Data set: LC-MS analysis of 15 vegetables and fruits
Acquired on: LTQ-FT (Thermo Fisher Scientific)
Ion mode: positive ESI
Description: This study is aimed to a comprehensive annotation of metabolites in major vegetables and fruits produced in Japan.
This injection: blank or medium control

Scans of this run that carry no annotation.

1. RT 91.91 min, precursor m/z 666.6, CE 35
  299.0 <105>
  311.5 <191>
  313.2 <97>
  362.4 <123>
  399.6 <99>
  411.4 <116>
  415.4 <117>
  431.4 <95>
  443.6 <102>
  457.4 <103>
  477.4 <126>
  563.5 <125>
  581.5 <93>
  600.6 <91>
  606.8 <158>
  618.2 <95>
  621.4 <205>
  626.3 <92>
  636.0 <127>
  649.0 <529>
  649.6 <999>
  650.7 <214>

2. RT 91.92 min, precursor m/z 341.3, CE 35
  301.3 <55>
  307.3 <53>
  325.2 <999>

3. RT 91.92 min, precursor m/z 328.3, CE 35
  228.0 <44>
  250.2 <79>
  282.2 <93>
  292.2 <52>
  310.2 <999>

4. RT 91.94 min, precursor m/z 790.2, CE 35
  249.1 <58>
  251.0 <120>
  267.1 <368>
  281.0 <999>
  297.1 <107>
  298.8 <89>
  325.0 <147>
  339.1 <55>
  340.9 <324>
  355.1 <478>
  370.9 <675>
  415.0 <73>
  429.0 <543>
  444.9 <549>
  502.9 <484>
  518.6 <67>
  672.6 <41>
  740.5 <143>
  771.8 <59>
  773.3 <43>
  790.6 <41>

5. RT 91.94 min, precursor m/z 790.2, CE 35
  249.0 <100>
  252.0 <110>
  265.1 <180>
  267.1 <417>
  281.0 <999>
  282.1 <615>
  298.1 <162>
  325.0 <168>
  341.0 <249>
  342.1 <222>
  355.1 <336>
  356.1 <242>
  370.9 <499>
  372.0 <367>
  415.0 <182>
  429.1 <377>
  430.0 <339>
  445.8 <358>
  502.9 <339>
  504.1 <461>
  741.5 <154>
  772.3 <84>

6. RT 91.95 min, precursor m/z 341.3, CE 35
  301.2 <67>
  307.2 <56>
  325.2 <999>

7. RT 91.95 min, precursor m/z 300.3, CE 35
  282.2 <999>

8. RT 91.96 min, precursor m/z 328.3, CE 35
  250.2 <56>
  282.3 <63>
  292.1 <62>
  310.2 <999>

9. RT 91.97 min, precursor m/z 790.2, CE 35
  249.0 <74>
  265.1 <132>
  267.0 <148>
  281.0 <999>
  296.9 <153>
  298.8 <67>
  325.0 <180>
  341.1 <558>
  355.1 <418>
  358.8 <83>
  371.0 <589>
  415.0 <80>
  429.0 <590>
  445.0 <487>
  502.3 <40>
  502.9 <602>
  519.0 <116>
  622.0 <49>
  729.7 <42>
  740.6 <108>
  744.1 <43>
  771.2 <56>

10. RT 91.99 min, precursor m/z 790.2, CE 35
  251.0 <96>
  252.1 <114>
  265.1 <128>
  267.1 <199>
  281.1 <999>
  282.1 <438>
  297.0 <107>
  324.8 <103>
  326.1 <103>
  341.1 <325>
  342.1 <234>
  356.1 <230>
  370.9 <476>
  371.9 <275>
  429.0 <294>
  430.0 <221>
  445.0 <135>
  446.0 <341>
  502.9 <624>
  504.0 <619>
  741.8 <146>
  773.2 <337>

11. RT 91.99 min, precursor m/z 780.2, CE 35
  266.9 <214>
  269.1 <221>
  281.1 <396>
  282.1 <282>
  283.1 <999>
  284.1 <290>
  343.2 <274>
  357.2 <350>
  358.3 <254>
  372.9 <349>
  375.0 <311>
  431.1 <486>
  503.1 <232>
  504.0 <182>
  505.0 <609>
  505.9 <459>
  507.1 <472>
  605.3 <222>
  743.9 <488>
  744.6 <795>
  757.1 <261>
  761.6 <384>

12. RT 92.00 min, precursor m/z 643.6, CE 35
  310.1 <118>
  335.5 <747>
  336.5 <999>
  337.5 <302>
  351.4 <165>
  361.5 <104>
  370.6 <163>
  429.4 <98>
  524.1 <115>
  535.4 <165>
  537.6 <102>
  552.2 <111>
  556.7 <110>
  577.3 <175>
  583.8 <155>
  595.5 <179>
  599.9 <145>
  608.3 <126>
  611.5 <172>
  612.7 <110>
  626.5 <848>
  627.6 <312>

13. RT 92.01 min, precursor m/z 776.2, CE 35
  265.0 <94>
  267.0 <203>
  281.1 <666>
  296.7 <86>
  298.9 <85>
  325.1 <43>
  341.0 <209>
  355.1 <226>
  370.9 <277>
  388.6 <52>
  429.1 <463>
  444.9 <302>
  503.0 <609>
  518.9 <144>
  739.9 <256>
  740.6 <999>

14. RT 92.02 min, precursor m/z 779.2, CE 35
  281.1 <262>
  282.1 <265>
  283.1 <301>
  341.0 <116>
  355.1 <96>
  371.0 <155>
  371.9 <111>
  373.1 <141>
  374.1 <120>
  430.4 <116>
  431.1 <133>
  432.1 <150>
  446.0 <92>
  503.9 <175>
  504.9 <219>
  505.5 <135>
  506.1 <135>
  521.8 <100>
  732.7 <126>
  743.4 <999>
  760.4 <232>
  761.7 <155>

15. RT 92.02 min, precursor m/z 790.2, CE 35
  249.0 <107>
  250.9 <92>
  267.0 <178>
  281.1 <999>
  296.8 <170>
  298.7 <73>
  324.9 <176>
  341.0 <371>
  355.2 <319>
  370.9 <441>
  429.0 <452>
  445.0 <405>
  502.8 <443>
  518.5 <76>
  572.6 <42>
  740.2 <66>

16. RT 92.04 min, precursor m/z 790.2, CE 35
  249.0 <87>
  265.1 <151>
  266.1 <100>
  267.0 <276>
  281.1 <999>
  282.0 <852>
  298.1 <121>
  298.9 <96>
  325.2 <96>
  341.0 <364>
  342.2 <128>
  355.1 <415>
  356.0 <233>
  371.0 <407>
  372.1 <286>
  428.9 <587>
  430.0 <403>
  445.0 <308>
  446.0 <249>
  503.1 <255>
  504.0 <376>
  539.4 <85>

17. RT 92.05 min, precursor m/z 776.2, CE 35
  249.0 <73>
  251.0 <108>
  265.0 <107>
  266.9 <86>
  281.1 <999>
  285.0 <62>
  297.0 <123>
  298.7 <51>
  325.0 <133>
  341.1 <375>
  355.1 <192>
  359.0 <42>
  371.0 <332>
  429.0 <671>
  444.9 <162>
  502.4 <116>
  503.1 <659>
  518.7 <92>
  740.2 <876>
  740.8 <746>
  757.2 <120>

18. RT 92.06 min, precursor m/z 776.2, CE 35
  248.9 <221>
  281.1 <639>
  282.1 <389>
  283.0 <314>
  341.2 <205>
  355.0 <246>
  356.1 <166>
  370.9 <264>
  372.0 <182>
  429.0 <159>
  430.0 <310>
  431.0 <268>
  445.0 <231>
  446.1 <196>
  447.1 <130>
  502.8 <425>
  503.9 <547>
  504.9 <781>
  520.8 <178>
  741.6 <401>
  742.6 <999>
  759.4 <125>

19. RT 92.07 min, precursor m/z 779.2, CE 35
  281.1 <628>
  282.0 <185>
  283.2 <307>
  284.0 <133>
  298.5 <163>
  355.1 <170>
  371.1 <118>
  372.1 <197>
  373.2 <199>
  430.0 <300>
  431.0 <254>
  432.1 <352>
  446.0 <136>
  447.2 <116>
  504.1 <416>
  504.9 <323>
  505.9 <269>
  522.0 <117>
  737.1 <158>
  743.4 <999>
  744.0 <120>
  760.4 <156>

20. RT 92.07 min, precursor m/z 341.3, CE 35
  301.2 <49>
  307.3 <75>
  325.2 <999>

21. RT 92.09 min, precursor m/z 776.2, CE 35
  248.9 <87>
  267.0 <103>
  281.1 <578>
  296.9 <54>
  325.0 <80>
  341.0 <203>
  355.0 <200>
  370.9 <285>
  415.1 <66>
  429.0 <320>
  444.9 <231>
  502.3 <98>
  503.1 <369>
  518.8 <87>
  739.8 <92>
  740.6 <999>

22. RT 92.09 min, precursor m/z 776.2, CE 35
  267.0 <258>
  269.1 <189>
  281.0 <971>
  282.1 <395>
  283.2 <507>
  296.9 <148>
  298.3 <190>
  355.1 <190>
  357.1 <170>
  371.0 <437>
  373.0 <305>
  429.1 <369>
  430.1 <243>
  431.0 <219>
  445.1 <416>
  502.8 <538>
  504.0 <566>
  505.0 <999>
  741.6 <701>
  742.5 <591>
  759.6 <148>
  760.7 <152>

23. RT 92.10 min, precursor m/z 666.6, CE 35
  194.8 <103>
  255.0 <135>
  307.1 <124>
  311.4 <321>
  328.2 <129>
  357.3 <260>
  384.3 <151>
  385.0 <105>
  437.1 <165>
  483.3 <96>
  493.2 <144>
  531.5 <120>
  579.5 <149>
  607.5 <246>
  608.2 <100>
  617.6 <173>
  625.4 <97>
  631.0 <248>
  638.4 <267>
  648.2 <999>
  649.4 <378>
  650.4 <107>

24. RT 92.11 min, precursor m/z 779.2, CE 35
  281.1 <535>
  282.1 <394>
  283.0 <448>
  284.0 <201>
  298.6 <222>
  340.9 <192>
  342.9 <274>
  344.1 <189>
  358.1 <278>
  373.0 <212>
  430.9 <520>
  431.9 <345>
  447.0 <194>
  448.1 <183>
  502.8 <213>
  504.0 <533>
  504.9 <293>
  505.9 <425>
  521.8 <340>
  742.7 <206>
  743.6 <999>
  761.1 <327>

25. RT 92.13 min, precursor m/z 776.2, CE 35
  249.3 <101>
  267.1 <150>
  281.1 <837>
  282.1 <323>
  325.0 <95>
  340.9 <179>
  342.0 <144>
  355.1 <305>
  356.1 <155>
  370.9 <330>
  372.1 <133>
  429.0 <379>
  430.0 <146>
  445.0 <320>
  446.0 <163>
  502.8 <586>
  503.5 <228>
  504.1 <238>
  518.9 <153>
  740.0 <455>
  740.9 <974>
  741.7 <999>

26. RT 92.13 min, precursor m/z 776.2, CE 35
  267.1 <255>
  281.1 <832>
  282.1 <377>
  283.1 <439>
  297.0 <167>
  340.8 <220>
  355.0 <262>
  356.1 <141>
  357.1 <191>
  371.0 <335>
  428.9 <202>
  429.9 <156>
  431.1 <522>
  445.2 <158>
  446.1 <149>
  447.1 <306>
  502.9 <409>
  503.9 <257>
  505.0 <649>
  520.8 <236>
  741.6 <426>
  742.6 <999>

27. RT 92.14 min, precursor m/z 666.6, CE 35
  195.8 <265>
  205.4 <286>
  234.6 <190>
  302.0 <174>
  308.4 <210>
  311.5 <468>
  360.4 <242>
  400.3 <270>
  410.6 <261>
  427.1 <275>
  482.7 <187>
  507.4 <250>
  536.3 <253>
  553.8 <215>
  616.3 <241>
  617.2 <622>
  619.9 <271>
  625.4 <201>
  630.2 <352>
  648.0 <980>
  649.3 <999>
  650.1 <211>

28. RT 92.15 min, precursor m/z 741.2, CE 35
  211.5 <100>
  287.0 <149>
  313.6 <128>
  327.1 <163>
  423.0 <122>
  425.3 <99>
  509.5 <159>
  524.1 <122>
  559.0 <175>
  592.2 <98>
  611.7 <162>
  617.1 <123>
  623.4 <139>
  627.5 <168>
  670.2 <142>
  680.6 <132>
  687.2 <164>
  689.5 <105>
  698.2 <108>
  720.5 <102>
  722.4 <999>
  723.3 <467>

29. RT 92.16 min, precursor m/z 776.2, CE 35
  248.9 <61>
  265.1 <68>
  267.1 <73>
  281.0 <543>
  282.1 <168>
  340.9 <98>
  341.9 <80>
  355.1 <130>
  370.8 <248>
  372.0 <159>
  388.6 <77>
  429.0 <229>
  430.0 <131>
  445.0 <149>
  446.1 <135>
  502.9 <448>
  504.0 <335>
  520.0 <85>
  740.4 <552>
  741.5 <999>
  758.5 <83>
  759.4 <99>

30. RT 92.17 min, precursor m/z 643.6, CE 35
  265.0 <59>
  309.4 <72>
  323.1 <45>
  335.5 <999>
  336.4 <383>
  337.5 <78>
  361.7 <63>
  433.3 <83>
  445.4 <58>
  454.6 <50>
  503.2 <53>
  555.1 <93>
  571.5 <60>
  580.5 <113>
  582.7 <61>
  585.6 <43>
  597.3 <150>
  601.6 <161>
  607.9 <105>
  625.7 <242>
  626.9 <50>
  643.6 <164>

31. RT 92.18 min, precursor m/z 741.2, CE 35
  220.8 <100>
  281.1 <124>
  307.4 <198>
  309.4 <286>
  369.1 <123>
  397.2 <132>
  459.0 <287>
  462.3 <151>
  513.1 <280>
  519.6 <123>
  535.2 <172>
  546.1 <111>
  573.4 <157>
  586.8 <139>
  623.4 <239>
  635.1 <159>
  657.6 <215>
  673.2 <229>
  674.5 <154>
  705.1 <352>
  722.4 <999>
  723.5 <555>

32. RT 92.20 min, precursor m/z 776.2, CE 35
  249.0 <113>
  250.1 <70>
  281.0 <506>
  282.0 <262>
  298.7 <76>
  341.0 <165>
  342.1 <127>
  355.0 <169>
  356.1 <77>
  370.9 <221>
  371.9 <89>
  429.1 <304>
  430.0 <309>
  445.0 <179>
  446.2 <90>
  502.9 <340>
  504.0 <416>
  740.1 <106>
  740.7 <714>
  741.7 <999>
  758.1 <68>
  759.3 <122>

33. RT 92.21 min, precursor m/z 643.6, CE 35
  206.8 <70>
  304.1 <88>
  309.0 <82>
  335.3 <999>
  336.4 <451>
  337.4 <93>
  356.0 <100>
  363.1 <67>
  366.4 <91>
  373.2 <76>
  389.5 <78>
  391.0 <121>
  487.6 <81>
  497.4 <117>
  572.3 <79>
  597.2 <124>
  599.1 <204>
  602.0 <88>
  615.6 <135>
  625.3 <498>
  625.9 <95>
  643.6 <345>

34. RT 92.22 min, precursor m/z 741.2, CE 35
  392.7 <394>
  403.6 <428>
  489.3 <700>
  501.1 <630>
  559.4 <546>
  592.3 <591>
  603.7 <406>
  609.7 <710>
  625.2 <804>
  636.4 <512>
  675.7 <393>
  687.1 <405>
  689.7 <664>
  694.5 <967>
  695.4 <798>
  697.8 <487>
  705.0 <519>
  707.5 <594>
  722.4 <999>
  723.2 <384>
  724.4 <676>
  741.4 <490>

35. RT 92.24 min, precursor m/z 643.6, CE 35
  308.3 <120>
  335.4 <999>
  336.4 <318>
  351.3 <41>
  367.3 <44>
  381.1 <42>
  503.2 <102>
  569.7 <78>
  597.6 <51>
  608.0 <127>
  614.0 <59>
  615.4 <49>
  625.3 <439>
  626.1 <44>
  643.8 <41>

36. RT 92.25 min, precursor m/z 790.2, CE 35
  250.3 <123>
  251.1 <151>
  264.9 <273>
  267.0 <196>
  269.1 <151>
  281.0 <999>
  282.0 <452>
  283.1 <300>
  298.6 <145>
  342.0 <223>
  343.0 <175>
  355.1 <299>
  357.1 <258>
  371.9 <393>
  373.0 <272>
  429.0 <141>
  430.1 <168>
  431.0 <232>
  445.5 <239>
  446.9 <181>
  505.0 <534>
  703.5 <148>

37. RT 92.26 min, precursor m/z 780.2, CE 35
  281.1 <354>
  282.2 <376>
  283.2 <332>
  285.1 <420>
  298.4 <334>
  343.2 <329>
  355.0 <482>
  357.1 <328>
  373.9 <672>
  431.1 <581>
  432.9 <329>
  495.5 <324>
  505.1 <794>
  507.1 <634>
  510.3 <371>
  645.8 <569>
  719.5 <425>
  721.9 <414>
  733.7 <480>
  744.3 <999>
  745.0 <762>
  761.6 <385>

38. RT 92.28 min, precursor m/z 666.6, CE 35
  223.2 <67>
  311.2 <101>
  312.4 <95>
  370.0 <63>
  399.1 <118>
  434.1 <136>
  536.5 <95>
  537.5 <157>
  593.4 <184>
  599.5 <65>
  600.2 <66>
  611.3 <124>
  618.3 <70>
  626.0 <80>
  631.4 <117>
  632.7 <78>
  636.5 <66>
  637.4 <85>
  649.4 <999>
  650.2 <133>
  653.8 <64>
  658.1 <74>

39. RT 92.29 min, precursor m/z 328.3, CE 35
  250.2 <62>
  282.2 <83>
  292.2 <49>
  310.2 <999>

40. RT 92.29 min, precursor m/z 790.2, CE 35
  266.9 <516>
  281.1 <999>
  281.9 <278>
  283.1 <525>
  341.1 <393>
  342.2 <201>
  343.3 <247>
  355.0 <229>
  356.2 <200>
  357.2 <245>
  371.0 <409>
  372.9 <371>
  429.2 <257>
  430.1 <180>
  430.9 <383>
  445.0 <279>
  445.9 <145>
  447.1 <459>
  503.9 <370>
  504.9 <569>
  558.5 <200>
  742.6 <468>

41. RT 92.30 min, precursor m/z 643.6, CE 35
  325.4 <90>
  327.4 <170>
  333.8 <214>
  335.2 <999>
  336.2 <795>
  336.8 <127>
  337.5 <357>
  338.6 <115>
  350.5 <91>
  361.3 <113>
  385.4 <97>
  399.4 <103>
  518.7 <158>
  550.9 <120>
  558.9 <201>
  570.5 <157>
  598.0 <171>
  602.9 <137>
  608.4 <95>
  609.2 <210>
  626.6 <910>
  627.5 <350>

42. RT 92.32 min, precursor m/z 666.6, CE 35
  222.9 <81>
  311.3 <87>
  353.3 <59>
  395.1 <136>
  407.3 <65>
  421.2 <82>
  428.8 <56>
  500.7 <123>
  521.1 <53>
  535.5 <60>
  570.8 <97>
  577.0 <66>
  578.4 <68>
  587.4 <113>
  591.3 <100>
  592.0 <112>
  603.5 <85>
  607.4 <112>
  608.7 <110>
  621.1 <130>
  647.1 <59>
  649.5 <999>

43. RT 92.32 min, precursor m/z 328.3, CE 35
  214.1 <55>
  228.1 <43>
  250.1 <60>
  282.3 <116>
  292.2 <50>
  309.6 <97>
  310.2 <999>

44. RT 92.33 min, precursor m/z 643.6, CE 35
  281.3 <135>
  320.2 <167>
  327.3 <184>
  335.4 <999>
  336.3 <964>
  337.3 <173>
  369.3 <145>
  371.3 <121>
  372.9 <249>
  537.5 <185>
  559.6 <159>
  575.8 <162>
  577.0 <124>
  595.2 <299>
  598.0 <303>
  599.5 <507>
  600.2 <213>
  602.9 <129>
  625.1 <152>
  626.2 <235>
  626.8 <765>
  627.5 <176>

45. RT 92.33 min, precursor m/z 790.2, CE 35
  267.0 <413>
  281.1 <999>
  282.0 <753>
  283.0 <211>
  325.0 <197>
  343.0 <290>
  355.1 <242>
  370.8 <350>
  372.8 <805>
  429.0 <578>
  431.0 <481>
  445.2 <437>
  445.9 <211>
  503.0 <220>
  504.1 <413>
  505.0 <574>
  520.7 <210>
  557.5 <189>
  679.4 <187>
  742.7 <189>
  746.5 <215>
  773.6 <510>

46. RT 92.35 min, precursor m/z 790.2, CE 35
  222.9 <83>
  249.0 <80>
  250.8 <78>
  265.2 <175>
  267.0 <393>
  281.1 <999>
  285.0 <55>
  297.0 <88>
  298.7 <59>
  325.0 <88>
  341.0 <465>
  355.1 <478>
  371.0 <661>
  388.9 <98>
  415.1 <65>
  429.0 <612>
  445.0 <461>
  451.2 <58>
  502.9 <740>
  519.0 <138>
  729.6 <95>
  733.8 <54>

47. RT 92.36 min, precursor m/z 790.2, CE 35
  248.9 <240>
  265.1 <282>
  266.3 <165>
  267.0 <242>
  281.1 <999>
  282.1 <535>
  297.2 <188>
  325.1 <160>
  341.1 <549>
  342.0 <339>
  355.1 <511>
  356.1 <328>
  371.0 <561>
  371.7 <430>
  415.1 <206>
  429.0 <436>
  429.9 <729>
  445.0 <370>
  446.0 <455>
  503.0 <708>
  504.0 <630>
  773.0 <233>

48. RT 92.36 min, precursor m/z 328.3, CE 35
  214.0 <59>
  228.2 <46>
  250.2 <58>
  282.2 <89>
  292.3 <44>
  310.2 <999>

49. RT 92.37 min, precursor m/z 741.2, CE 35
  220.1 <268>
  251.2 <304>
  453.3 <363>
  455.1 <414>
  505.0 <265>
  526.2 <408>
  559.6 <293>
  611.2 <276>
  612.5 <286>
  664.5 <354>
  669.7 <315>
  681.4 <495>
  692.3 <423>
  695.5 <266>
  696.2 <554>
  706.2 <628>
  709.2 <319>
  710.3 <267>
  723.2 <722>
  724.2 <999>
  724.9 <264>
  741.6 <543>

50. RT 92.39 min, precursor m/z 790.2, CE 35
  249.1 <150>
  251.0 <91>
  265.0 <160>
  267.1 <410>
  281.0 <999>
  296.4 <50>
  297.1 <63>
  298.9 <58>
  323.2 <46>
  325.0 <216>
  341.0 <453>
  355.2 <410>
  370.9 <352>
  415.1 <53>
  428.9 <312>
  444.9 <554>
  499.1 <46>
  502.9 <316>
  518.9 <176>
  561.5 <42>
  771.4 <135>
  772.7 <80>

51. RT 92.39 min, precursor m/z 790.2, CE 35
  249.2 <156>
  251.9 <97>
  265.1 <181>
  266.8 <225>
  281.0 <999>
  282.0 <351>
  297.0 <131>
  325.0 <203>
  341.2 <269>
  342.1 <122>
  355.1 <245>
  356.0 <305>
  370.9 <380>
  372.0 <366>
  429.1 <358>
  429.8 <200>
  445.0 <313>
  446.0 <389>
  503.0 <389>
  503.9 <613>
  741.6 <171>
  773.1 <196>

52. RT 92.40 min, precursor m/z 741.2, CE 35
  255.1 <186>
  280.9 <370>
  309.3 <274>
  313.1 <184>
  327.4 <198>
  425.4 <191>
  445.1 <214>
  447.2 <186>
  457.3 <186>
  469.3 <233>
  470.4 <249>
  564.0 <206>
  679.3 <242>
  697.5 <259>
  715.2 <181>
  718.9 <283>
  723.0 <618>
  723.9 <631>
  724.5 <999>
  726.5 <262>
  732.8 <224>
  741.5 <369>

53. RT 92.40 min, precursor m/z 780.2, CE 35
  281.0 <396>
  282.0 <300>
  283.1 <804>
  284.0 <272>
  285.0 <378>
  298.1 <315>
  344.2 <203>
  359.2 <192>
  372.0 <210>
  430.9 <334>
  432.1 <224>
  446.7 <297>
  449.1 <437>
  528.7 <338>
  563.5 <179>
  681.6 <175>
  712.3 <272>
  717.0 <235>
  733.8 <340>
  734.6 <225>
  744.5 <999>
  761.7 <809>

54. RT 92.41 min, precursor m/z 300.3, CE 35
  253.9 <45>
  259.0 <63>
  282.3 <999>
  283.3 <56>
  284.2 <73>

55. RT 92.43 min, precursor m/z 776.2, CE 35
  249.0 <43>
  250.9 <49>
  267.0 <141>
  281.1 <579>
  297.0 <59>
  340.9 <94>
  355.0 <141>
  371.0 <296>
  429.1 <274>
  445.0 <138>
  502.9 <394>
  518.6 <61>
  740.5 <999>

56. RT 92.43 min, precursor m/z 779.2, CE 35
  268.0 <185>
  281.0 <465>
  282.0 <593>
  283.0 <977>
  342.1 <375>
  355.1 <205>
  356.1 <333>
  358.1 <230>
  372.0 <252>
  372.8 <272>
  429.1 <225>
  431.9 <267>
  447.0 <184>
  448.0 <244>
  461.6 <228>
  505.0 <598>
  506.0 <332>
  597.7 <165>
  633.4 <227>
  645.2 <166>
  719.4 <168>
  743.5 <999>

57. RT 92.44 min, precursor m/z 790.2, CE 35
  223.0 <70>
  248.9 <75>
  251.1 <71>
  265.1 <81>
  267.0 <120>
  281.1 <999>
  296.9 <199>
  298.9 <89>
  325.1 <153>
  340.9 <386>
  355.1 <333>
  371.0 <509>
  413.2 <48>
  415.1 <58>
  429.0 <738>
  444.9 <386>
  502.9 <559>
  591.2 <62>
  742.7 <56>
  771.3 <99>
  772.2 <46>

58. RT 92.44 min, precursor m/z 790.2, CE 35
  250.9 <152>
  265.3 <87>
  267.0 <209>
  268.1 <130>
  281.0 <999>
  282.1 <219>
  341.0 <200>
  342.1 <169>
  355.0 <277>
  356.1 <233>
  371.0 <400>
  371.9 <400>
  428.9 <194>
  429.9 <336>
  445.0 <193>
  446.0 <294>
  502.9 <313>
  503.9 <400>
  519.4 <77>
  706.7 <77>
  727.3 <83>
  764.3 <98>

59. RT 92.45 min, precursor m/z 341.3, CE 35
  123.1 <43>
  249.1 <45>
  301.1 <71>
  307.2 <53>
  325.1 <999>

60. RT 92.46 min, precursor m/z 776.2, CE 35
  223.0 <53>
  249.1 <109>
  250.9 <123>
  265.1 <58>
  267.0 <154>
  281.1 <579>
  297.0 <126>
  298.6 <46>
  324.9 <75>
  341.1 <208>
  355.0 <296>
  358.5 <62>
  371.0 <253>
  429.0 <388>
  445.0 <373>
  502.9 <730>
  518.2 <47>
  519.1 <89>
  739.7 <214>
  740.5 <999>
  741.2 <58>
  757.3 <44>

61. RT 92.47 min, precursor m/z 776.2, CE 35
  267.0 <249>
  281.0 <999>
  282.3 <344>
  283.1 <533>
  341.0 <150>
  355.1 <420>
  357.2 <153>
  371.0 <257>
  372.0 <274>
  373.0 <281>
  428.9 <488>
  430.0 <283>
  431.0 <306>
  446.0 <234>
  447.1 <263>
  502.8 <271>
  504.0 <492>
  504.9 <813>
  520.0 <152>
  741.5 <488>
  742.2 <392>
  742.8 <379>

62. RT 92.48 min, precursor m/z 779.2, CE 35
  248.8 <214>
  266.8 <431>
  281.1 <867>
  282.0 <655>
  283.0 <405>
  283.9 <252>
  297.2 <245>
  298.7 <195>
  355.1 <393>
  356.9 <356>
  372.4 <545>
  429.2 <419>
  431.1 <736>
  447.8 <229>
  502.8 <192>
  504.9 <651>
  505.9 <889>
  545.3 <295>
  639.5 <272>
  742.8 <288>
  743.6 <999>
  761.5 <291>

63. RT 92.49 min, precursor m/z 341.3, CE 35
  301.2 <51>
  307.2 <55>
  325.2 <999>
